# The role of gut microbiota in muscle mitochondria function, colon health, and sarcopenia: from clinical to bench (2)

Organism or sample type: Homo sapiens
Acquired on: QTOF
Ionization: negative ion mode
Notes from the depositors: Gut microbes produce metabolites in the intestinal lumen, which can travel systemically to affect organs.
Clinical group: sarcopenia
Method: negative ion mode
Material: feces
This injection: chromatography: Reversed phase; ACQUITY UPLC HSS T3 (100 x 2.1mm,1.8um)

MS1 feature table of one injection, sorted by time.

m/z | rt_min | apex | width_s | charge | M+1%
270.829 | 12.73 | 9.6e2 | 27 | - | -
390.772 | 12.73 | 3.9e2 | 17 | - | -
115.921 | 12.73 | 3.7e2 | 12 | - | -
250.846 | 12.73 | 3.6e2 | 18 | - | -
195.878 | 12.73 | 3.4e2 | 10 | - | -
218.905 | 12.73 | 4.0e2 | 18 | - | -
234.872 | 12.73 | 3.3e2 | 8 | - | -
243.844 | 12.74 | 7.5e2 | 13 | - | -
383.754 | 12.74 | 2.3e2 | 3 | - | -
314.875 | 12.75 | 5.6e2 | 28 | - | -
87.926 | 12.75 | 5.4e2 | 33 | - | -
488.738 | 12.75 | 3.5e2 | 14 | - | -
150.938 | 12.76 | 7.8e2 | 25 | - | -
238.887 | 12.76 | 7.5e2 | 11 | - | -
287.831 | 12.76 | 5.3e2 | 26 | - | -
346.814 | 12.76 | 4.9e2 | 24 | - | -
178.951 | 12.77 | 1.1e3 | 26 | - | -
503.701 | 12.78 | 5.6e2 | 14 | - | -
374.805 | 12.78 | 5.4e2 | 22 | - | -
245.843 | 12.78 | 4.4e2 | 17 | - | -
450.789 | 12.78 | 3.9e2 | 12 | - | -
1036.992 | 12.78 | 2.8e2 | 3 | - | -
384.760 | 12.78 | 5.7e2 | 16 | - | -
336.857 | 12.78 | 5.3e2 | 30 | - | -
209.903 | 12.78 | 3.1e2 | 9 | - | -
151.887 | 12.79 | 1.4e3 | 21 | - | -
367.788 | 12.79 | 6.5e2 | 19 | - | -
514.892 | 12.79 | 3.4e2 | 4 | - | -
196.925 | 12.80 | 4.0e2 | 10 | - | -
95.952 | 12.80 | 3.9e2 | 16 | - | -
226.824 | 12.80 | 3.9e2 | 30 | - | -
195.931 | 12.80 | 2.8e2 | 3 | - | -
386.761 | 12.80 | 2.5e2 | 4 | - | -
389.769 | 12.81 | 6.5e2 | 29 | - | -
465.755 | 12.83 | 2.9e2 | 4 | - | -
212.901 | 12.85 | 4.1e2 | 22 | - | -
96.801 | 12.85 | 2.8e2 | 3 | - | -
113.989 | 12.86 | 3.5e2 | 19 | - | -
172.881 | 12.86 | 2.8e2 | 7 | - | -
329.841 | 12.88 | 7.5e2 | 24 | - | -
238.889 | 12.88 | 5.7e2 | 4 | - | -
118.942 | 12.88 | 2.8e2 | 5 | - | -
345.807 | 12.88 | 2.7e2 | 2 | - | -
183.877 | 12.92 | 4.7e2 | 58 | - | -
238.886 | 12.93 | 5.3e2 | 3 | - | -
196.924 | 12.93 | 2.9e2 | 5 | - | -
281.248 | 12.94 | 3.4e2 | 12 | - | -
198.907 | 12.94 | 2.6e2 | 4 | - | -
249.840 | 12.95 | 4.6e2 | 7 | - | -
238.889 | 12.96 | 5.0e2 | 19 | - | -
180.831 | 12.96 | 4.8e2 | 49 | - | -
178.963 | 12.97 | 4.6e2 | 3 | - | -
405.828 | 12.99 | 3.5e2 | 27 | - | -
1036.991 | 12.99 | 3.2e2 | 8 | - | -
305.797 | 13.01 | 5.0e2 | 51 | - | -
203.857 | 13.01 | 4.5e2 | 46 | - | -
118.942 | 13.01 | 3.1e2 | 3 | - | -
157.863 | 13.02 | 3.8e2 | 56 | - | -
145.863 | 13.02 | 2.5e2 | 4 | - | -
198.808 | 13.02 | 2.7e2 | 3 | - | -
159.860 | 13.03 | 2.5e2 | 2 | - | -
178.963 | 13.06 | 3.7e2 | 6 | - | -
955.968 | 13.06 | 2.6e2 | 5 | - | -
981.017 | 13.07 | 2.9e2 | 16 | - | -
216.880 | 13.09 | 2.8e2 | 4 | - | -
221.825 | 13.11 | 6.0e2 | 23 | - | -
255.822 | 13.11 | 3.4e2 | 30 | - | -
185.876 | 13.12 | 4.4e2 | 32 | - | -
243.846 | 13.12 | 2.9e2 | 4 | - | -
273.826 | 13.12 | 2.9e2 | 10 | - | -
260.874 | 13.13 | 3.2e2 | 3 | - | -
1036.992 | 13.17 | 2.7e2 | 7 | - | -
181.938 | 13.18 | 3.7e2 | 6 | - | -
195.770 | 13.20 | 5.3e2 | 3 | - | -
212.900 | 13.20 | 3.5e2 | 2 | - | -
247.866 | 13.22 | 3.2e2 | 9 | - | -
200.945 | 13.23 | 3.0e2 | 28 | - | -
223.822 | 13.24 | 3.8e2 | 24 | - | -
168.912 | 13.24 | 3.4e2 | 10 | - | -
186.884 | 13.25 | 2.9e2 | 5 | - | -
59.015 | 13.29 | 3.1e2 | 4 | - | -
981.016 | 13.30 | 2.9e2 | 8 | - | -
216.878 | 13.32 | 3.1e2 | 4 | - | -
178.963 | 13.33 | 2.6e2 | 4 | - | -
267.934 | 13.37 | 3.1e2 | 3 | - | -
168.913 | 13.37 | 3.5e2 | 5 | - | -
194.956 | 13.37 | 2.5e2 | 3 | - | -
180.831 | 13.41 | 3.4e2 | 6 | - | -
281.247 | 13.43 | 2.6e2 | 5 | - | -
150.938 | 13.44 | 3.1e2 | 10 | - | -
330.843 | 13.44 | 2.6e2 | 3 | - | -
117.020 | 13.47 | 4.3e2 | 4 | - | -
208.930 | 13.47 | 4.0e2 | 17 | - | -
146.939 | 13.47 | 3.1e2 | 10 | - | -
330.747 | 13.47 | 2.9e2 | 4 | - | -
514.892 | 13.49 | 2.7e2 | 2 | - | -
195.906 | 13.50 | 3.9e2 | 45 | - | -
59.015 | 13.50 | 3.1e2 | 5 | - | -
221.825 | 13.52 | 5.4e2 | 3 | - | -
245.866 | 13.54 | 8.4e2 | 50 | - | -
87.926 | 13.54 | 3.6e2 | 17 | - | -
168.913 | 13.54 | 3.4e2 | 5 | - | -
147.946 | 13.56 | 3.6e2 | 4 | - | -
203.858 | 13.56 | 4.1e2 | 24 | - | -
204.863 | 13.59 | 3.0e2 | 6 | - | -
139.873 | 13.59 | 2.8e2 | 2 | - | -
281.248 | 13.60 | 3.0e2 | 2 | - | -
173.962 | 13.62 | 2.7e2 | 5 | - | -
245.865 | 13.66 | 5.3e2 | 2 | - | -
81.954 | 13.66 | 3.3e2 | 3 | - | -
147.946 | 13.68 | 4.1e2 | 11 | - | -
246.869 | 13.68 | 2.6e2 | 5 | - | -
150.938 | 13.68 | 2.5e2 | 3 | - | -
281.248 | 13.71 | 3.5e2 | 5 | - | -
250.980 | 13.72 | 2.9e2 | 3 | - | -
149.917 | 13.74 | 4.2e2 | 26 | - | -
192.933 | 13.75 | 3.3e2 | 13 | - | -
139.873 | 13.76 | 2.7e2 | 4 | - | -
183.878 | 13.79 | 3.4e2 | 9 | - | -
166.833 | 13.79 | 2.5e2 | 7 | - | -
393.892 | 13.81 | 3.0e2 | 5 | - | -
194.956 | 13.81 | 3.1e2 | 7 | - | -
87.926 | 13.86 | 2.9e2 | 8 | - | -
99.926 | 13.86 | 3.4e2 | 7 | - | -
150.938 | 13.86 | 2.8e2 | 6 | - | -
195.906 | 13.87 | 3.2e2 | 7 | - | -
149.917 | 13.90 | 3.8e2 | 3 | - | -
157.863 | 13.90 | 2.8e2 | 3 | - | -
115.041 | 13.91 | 4.0e2 | 7 | - | -
273.827 | 13.91 | 2.6e2 | 6 | - | -
